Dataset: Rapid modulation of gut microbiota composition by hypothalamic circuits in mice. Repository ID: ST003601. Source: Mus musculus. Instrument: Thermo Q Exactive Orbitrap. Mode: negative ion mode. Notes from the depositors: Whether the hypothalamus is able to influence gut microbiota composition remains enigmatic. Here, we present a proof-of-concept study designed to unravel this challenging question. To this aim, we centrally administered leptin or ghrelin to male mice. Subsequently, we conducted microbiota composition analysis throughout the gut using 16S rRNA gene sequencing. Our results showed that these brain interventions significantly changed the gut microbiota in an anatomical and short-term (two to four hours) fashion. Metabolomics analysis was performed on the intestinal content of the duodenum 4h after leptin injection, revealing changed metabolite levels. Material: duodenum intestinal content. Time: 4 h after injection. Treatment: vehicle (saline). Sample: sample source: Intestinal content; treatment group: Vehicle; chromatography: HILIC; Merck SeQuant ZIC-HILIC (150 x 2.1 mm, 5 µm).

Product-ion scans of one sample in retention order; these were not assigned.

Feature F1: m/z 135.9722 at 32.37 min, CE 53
61.9883/999;
135.9722/122;
91.9908/52;
114.4565/46;
100.2190/44;
51.7314/41;
106.3226/38;
50.5945/33

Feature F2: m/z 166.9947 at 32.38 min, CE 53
68.9959/999;
116.1907/156;
143.4473/153;
134.5677/146;
64.7261/146;
71.0132/140;
90.7108/136;
113.1629/134;
109.7357/117;
51.8903/117

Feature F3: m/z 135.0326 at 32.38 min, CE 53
92.0262/999;
135.0329/636;
65.0146/374;
91.9902/236;
99.9273/235

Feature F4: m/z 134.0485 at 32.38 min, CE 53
134.0487/999;
91.9893/628;
92.0261/335;
107.0377/308;
91.9940/244;
65.0144/238

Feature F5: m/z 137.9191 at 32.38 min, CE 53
61.9883/999;
86.7662/205;
131.7375/183;
62.2497/180

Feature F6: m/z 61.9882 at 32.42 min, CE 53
61.9883/999

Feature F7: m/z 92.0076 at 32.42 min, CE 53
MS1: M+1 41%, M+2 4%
61.7129/999;
56.5945/994;
74.6129/961

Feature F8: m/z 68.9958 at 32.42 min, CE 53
61.9594/999;
64.1544/932;
55.3056/840;
54.2969/797;
58.8287/726

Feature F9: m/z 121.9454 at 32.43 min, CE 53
61.9883/999;
71.8674/26;
81.1616/25;
114.7789/25;
91.3327/24;
57.9361/23;
92.4368/22

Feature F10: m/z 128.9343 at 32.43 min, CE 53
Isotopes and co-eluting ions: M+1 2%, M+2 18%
84.9437/999;
91.9919/143;
77.4119/120;
113.5901/113;
51.5198/105;
88.7904/104;
72.8568/103;
51.5688/99;
64.9216/97

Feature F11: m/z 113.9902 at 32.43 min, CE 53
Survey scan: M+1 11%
68.9960/999;
69.9992/762;
91.9925/648;
81.6960/358;
83.3851/341

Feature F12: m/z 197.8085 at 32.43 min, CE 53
61.9882/999;
162.8405/715;
91.9915/566;
135.9007/309;
84.9921/224

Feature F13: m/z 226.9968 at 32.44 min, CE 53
145.9136/999;
50.9549/816;
64.4930/806;
59.4279/803

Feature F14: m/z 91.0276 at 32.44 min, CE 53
72.9739/999;
66.2641/699

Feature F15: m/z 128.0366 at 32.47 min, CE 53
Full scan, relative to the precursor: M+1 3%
128.0370/999;
91.9915/195;
109.0364/156;
76.1018/136;
123.1524/134;
79.9931/131

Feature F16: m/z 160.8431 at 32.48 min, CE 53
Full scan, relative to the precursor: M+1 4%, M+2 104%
160.8433/999;
94.0992/105;
55.4665/94;
84.2924/92;
70.7826/91;
70.7092/91

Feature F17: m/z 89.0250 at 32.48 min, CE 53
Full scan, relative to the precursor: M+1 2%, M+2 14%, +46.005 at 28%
89.0251/999;
53.1299/62;
52.5797/61;
56.4156/60

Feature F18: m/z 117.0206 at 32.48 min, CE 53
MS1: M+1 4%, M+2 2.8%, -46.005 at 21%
73.0296/999;
99.9268/478;
117.0209/254;
90.0104/135

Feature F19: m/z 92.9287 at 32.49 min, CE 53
65.0144/999;
92.9288/596;
65.9986/452;
64.0067/237;
56.0224/185;
50.9376/135

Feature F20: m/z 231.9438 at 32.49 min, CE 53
61.9883/999;
99.9271/138;
91.9896/100;
91.9945/68;
224.0840/61

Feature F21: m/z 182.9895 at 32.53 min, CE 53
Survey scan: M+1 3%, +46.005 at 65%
68.9958/999;
112.9871/271

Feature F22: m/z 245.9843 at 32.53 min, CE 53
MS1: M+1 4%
61.9883/999;
91.9911/24;
68.9961/21

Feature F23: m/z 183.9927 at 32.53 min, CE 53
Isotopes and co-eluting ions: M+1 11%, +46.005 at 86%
68.9958/999;
69.9992/384;
113.9903/239;
112.9868/66;
91.9923/40;
181.8151/27

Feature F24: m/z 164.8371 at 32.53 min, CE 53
61.9884/999;
164.8380/726;
145.7261/340;
65.9985/325;
76.2774/289;
66.6390/252;
59.1562/235;
53.2860/234

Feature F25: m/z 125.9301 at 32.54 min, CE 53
125.9303/999;
91.9896/486;
65.9983/329;
118.8571/253;
99.9265/233;
74.9751/226;
53.9247/188

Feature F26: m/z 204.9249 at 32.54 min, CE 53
61.9883/999;
91.9905/174;
173.2168/117;
181.9125/106;
132.0239/104;
71.0717/91;
64.9057/87

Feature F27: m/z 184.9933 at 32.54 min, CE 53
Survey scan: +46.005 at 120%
68.9958/999;
164.6678/169;
65.1394/116

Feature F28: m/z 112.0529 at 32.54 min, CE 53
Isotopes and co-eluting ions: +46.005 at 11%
112.0534/999;
91.9893/612;
91.9942/446;
68.0917/345;
64.9502/323

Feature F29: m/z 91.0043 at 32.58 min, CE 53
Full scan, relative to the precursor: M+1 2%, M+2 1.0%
86.9706/999;
73.4366/992;
63.7116/989;
73.8110/924;
89.1784/903;
83.6279/888;
82.0421/868;
59.3379/854;
78.6451/848;
67.0711/808

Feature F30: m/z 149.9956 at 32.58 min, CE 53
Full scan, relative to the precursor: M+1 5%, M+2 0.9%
149.9955/999;
106.0060/487;
63.0472/154;
64.0565/139

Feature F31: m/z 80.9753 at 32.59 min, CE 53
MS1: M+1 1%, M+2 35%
76.6838/999;
55.0363/781;
66.6506/768;
63.9199/730;
72.7131/719

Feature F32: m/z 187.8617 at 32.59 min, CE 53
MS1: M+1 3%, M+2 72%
61.9882/999;
141.8697/446;
159.8805/339;
91.9935/122

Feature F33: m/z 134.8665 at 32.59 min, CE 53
134.8668/999;
92.0262/241;
91.9918/123;
65.0145/105;
99.9266/84;
66.0098/70

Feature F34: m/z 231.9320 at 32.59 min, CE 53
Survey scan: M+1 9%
61.9883/999;
99.9267/164;
91.9936/79;
201.7945/74;
98.0102/72

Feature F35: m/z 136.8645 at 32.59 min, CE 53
136.8643/999;
91.9920/477;
65.9986/308;
59.2412/146

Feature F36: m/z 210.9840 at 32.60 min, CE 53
191.8608/999;
92.0660/836;
64.2115/773;
57.6674/748;
81.7941/742;
54.0458/733

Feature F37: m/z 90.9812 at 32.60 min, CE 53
72.9934/999;
50.6953/656

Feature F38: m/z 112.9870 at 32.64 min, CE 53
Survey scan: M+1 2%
68.9958/999;
112.9869/38

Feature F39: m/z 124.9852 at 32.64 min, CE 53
61.9884/999;
96.9610/83;
93.8175/45;
61.3755/37;
81.6312/37;
74.2252/36;
96.1456/36;
50.5176/35;
73.6465/32

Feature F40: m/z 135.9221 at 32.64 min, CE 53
61.9884/999;
91.9919/89;
96.0677/56;
65.0150/46

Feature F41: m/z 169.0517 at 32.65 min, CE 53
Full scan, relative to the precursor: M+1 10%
169.0528/999;
137.9794/769;
83.0142/758;
153.0413/711

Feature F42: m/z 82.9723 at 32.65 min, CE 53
62.0892/999;
57.7504/899;
78.9908/897;
50.5491/805;
71.1738/774

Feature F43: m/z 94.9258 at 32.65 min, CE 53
94.9260/999;
75.4220/488;
89.9334/394;
76.1893/386;
86.5376/380

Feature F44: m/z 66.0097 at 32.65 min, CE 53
66.0098/999;
51.1681/11

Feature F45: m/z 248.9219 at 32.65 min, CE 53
99.9270/999;
61.9882/531;
91.9888/531;
91.9937/290;
120.0741/280;
60.0761/275;
51.9008/242

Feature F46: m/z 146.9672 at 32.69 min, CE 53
61.9883/999

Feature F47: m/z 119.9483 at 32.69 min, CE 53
61.9883/999

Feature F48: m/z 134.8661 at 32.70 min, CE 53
134.8668/999;
92.0264/285;
66.0098/137;
65.0145/125;
99.9269/98;
91.9937/77;
122.1398/76;
91.9888/70

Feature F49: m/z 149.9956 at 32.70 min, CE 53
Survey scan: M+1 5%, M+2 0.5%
91.9896/999;
67.9999/489;
62.0881/391;
59.9130/390

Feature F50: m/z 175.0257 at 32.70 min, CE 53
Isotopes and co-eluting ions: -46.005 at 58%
87.0093/999;
115.0051/661;
129.1237/557;
143.9752/547;
90.8816/490

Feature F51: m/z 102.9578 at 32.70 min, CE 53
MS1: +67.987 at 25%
61.9886/999;
59.0138/391;
91.9925/357;
100.5169/340;
98.7553/289;
96.6141/280;
64.4408/275;
53.6247/263

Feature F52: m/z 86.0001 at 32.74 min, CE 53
86.0002/999;
57.0700/50;
83.0783/44;
63.9947/40

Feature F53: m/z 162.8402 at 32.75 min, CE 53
61.9883/999;
162.8409/149;
91.9899/34;
137.0940/23

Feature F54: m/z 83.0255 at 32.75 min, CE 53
83.0256/999;
65.4679/85;
59.8447/79;
63.3564/78

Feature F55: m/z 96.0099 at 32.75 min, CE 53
68.0143/999;
50.0035/685;
96.0102/340;
60.9128/170

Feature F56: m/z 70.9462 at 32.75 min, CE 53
54.0579/999;
58.1947/964;
59.8427/957;
53.4225/913;
61.0533/878

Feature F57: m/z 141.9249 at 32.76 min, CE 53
99.9268/999;
109.9355/642;
91.9902/404;
117.0514/238;
83.0121/233

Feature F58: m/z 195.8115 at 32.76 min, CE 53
160.8434/999;
61.9881/503;
150.9940/459;
71.0955/423;
176.1802/414

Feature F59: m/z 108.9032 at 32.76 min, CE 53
90.6264/999;
64.8737/986;
84.7055/970;
72.8839/912;
67.3466/910;
91.1570/893;
65.5700/837;
64.7042/836

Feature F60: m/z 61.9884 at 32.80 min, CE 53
61.9884/999

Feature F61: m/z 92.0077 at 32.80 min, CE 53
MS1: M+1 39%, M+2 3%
87.6225/999;
67.3089/823;
74.9738/807;
53.7111/656

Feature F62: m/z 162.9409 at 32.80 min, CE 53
61.9884/999;
126.8437/23;
97.0591/23

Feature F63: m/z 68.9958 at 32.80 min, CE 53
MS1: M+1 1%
52.0490/999;
57.6226/918;
56.0791/872

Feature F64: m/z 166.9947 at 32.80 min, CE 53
68.9958/999;
82.3445/164;
145.7569/154;
101.1072/149;
66.5129/148;
79.0255/141;
65.8402/139;
70.6150/139;
64.6160/135

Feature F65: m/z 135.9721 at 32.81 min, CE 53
61.9884/999;
135.9723/111;
91.9893/62;
74.0035/47

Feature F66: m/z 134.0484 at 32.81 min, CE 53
134.0487/999;
107.0375/306;
91.9938/244;
65.0145/215;
51.9390/190

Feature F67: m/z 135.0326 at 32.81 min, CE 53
92.0263/999;
135.0326/775;
65.0146/415;
99.9270/397;
121.0890/232;
130.1472/224;
122.0886/204

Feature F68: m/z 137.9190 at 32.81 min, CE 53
61.9884/999;
91.9899/386;
134.8825/170;
84.9596/157;
73.0248/138

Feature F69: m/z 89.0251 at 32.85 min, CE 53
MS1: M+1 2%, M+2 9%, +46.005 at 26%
89.0251/999;
72.9879/70;
64.8295/69;
71.7373/61;
65.8544/59

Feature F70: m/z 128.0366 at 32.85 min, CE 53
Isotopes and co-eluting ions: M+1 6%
128.0364/999;
107.5449/213;
57.4753/191;
98.2028/186;
52.3950/173;
55.1693/150;
64.7823/149;
56.4668/144;
55.0672/140

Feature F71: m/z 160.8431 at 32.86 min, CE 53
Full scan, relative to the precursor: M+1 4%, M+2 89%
160.8437/999;
91.9911/167;
88.0801/142;
90.8852/131;
87.9224/122

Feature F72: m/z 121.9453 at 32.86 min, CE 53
61.9884/999;
101.7348/30;
109.0511/28;
86.0826/27;
51.1476/25;
57.6243/25;
50.4080/22;
56.8219/21

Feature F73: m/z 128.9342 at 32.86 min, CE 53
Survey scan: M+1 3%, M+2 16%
84.9437/999;
84.6824/131;
74.1333/115;
54.8315/111;
80.7644/104

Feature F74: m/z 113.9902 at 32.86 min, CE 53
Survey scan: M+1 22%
69.9993/999;
68.9957/870;
91.9923/648;
60.0795/464

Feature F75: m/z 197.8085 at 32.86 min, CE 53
61.9884/999;
162.8408/886;
91.9887/404;
68.9960/397;
142.1509/375;
160.8444/355;
108.8706/354

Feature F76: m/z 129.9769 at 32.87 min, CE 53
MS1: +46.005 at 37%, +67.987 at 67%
61.9883/999;
91.9891/150;
93.6452/145;
91.9937/134;
87.6820/111;
66.4234/97;
57.8536/95

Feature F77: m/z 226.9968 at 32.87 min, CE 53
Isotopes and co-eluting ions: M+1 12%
91.9903/999;
127.3435/782;
181.9418/757;
181.5848/744;
177.5652/653;
65.7151/642;
212.7627/642;
66.4308/623;
104.5925/557

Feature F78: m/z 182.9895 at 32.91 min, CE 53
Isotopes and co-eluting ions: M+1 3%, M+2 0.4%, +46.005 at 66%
68.9959/999;
112.9871/264

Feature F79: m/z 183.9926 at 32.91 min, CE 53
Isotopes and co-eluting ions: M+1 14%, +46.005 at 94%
68.9959/999;
69.9993/518;
113.9902/248;
112.9871/102;
137.9070/38

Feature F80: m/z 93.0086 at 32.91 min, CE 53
93.0105/999;
65.0147/646;
65.9987/310;
64.0068/237

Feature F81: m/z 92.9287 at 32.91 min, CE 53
92.9289/999;
65.0146/982;
64.0067/643;
80.0164/279;
65.9987/260;
78.1013/249

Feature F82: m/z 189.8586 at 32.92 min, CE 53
61.9883/999;
143.8667/558;
161.8771/302;
91.9885/177;
91.9937/169;
187.1586/114

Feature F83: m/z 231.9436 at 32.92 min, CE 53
61.9883/999;
99.9268/140;
168.8104/69;
219.7946/61

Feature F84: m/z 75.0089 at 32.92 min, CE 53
75.0093/999;
67.0285/381;
58.8578/303;
55.9102/271

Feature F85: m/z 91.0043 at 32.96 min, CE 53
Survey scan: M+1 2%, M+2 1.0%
78.5898/999;
87.5777/979;
50.8333/879

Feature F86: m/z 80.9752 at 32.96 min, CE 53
71.0161/999;
66.0027/930;
53.1866/809

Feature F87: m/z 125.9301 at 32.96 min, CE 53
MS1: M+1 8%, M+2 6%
125.9302/999;
55.3682/280;
66.2978/228;
97.1778/226

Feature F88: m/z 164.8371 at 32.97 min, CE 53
61.9884/999;
164.8379/681;
91.9936/409;
128.1098/353;
91.9888/330;
92.9411/315;
55.9971/280;
88.0375/275

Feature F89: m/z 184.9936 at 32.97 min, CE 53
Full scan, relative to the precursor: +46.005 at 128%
68.9959/999;
91.9930/294;
91.9883/237;
79.9744/213;
132.0078/205;
111.0584/190

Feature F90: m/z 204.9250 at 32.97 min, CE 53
61.9883/999;
77.5305/90;
121.7475/84;
158.4543/83;
63.7627/79

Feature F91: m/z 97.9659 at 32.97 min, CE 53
91.9912/999;
61.9885/917;
58.2400/369
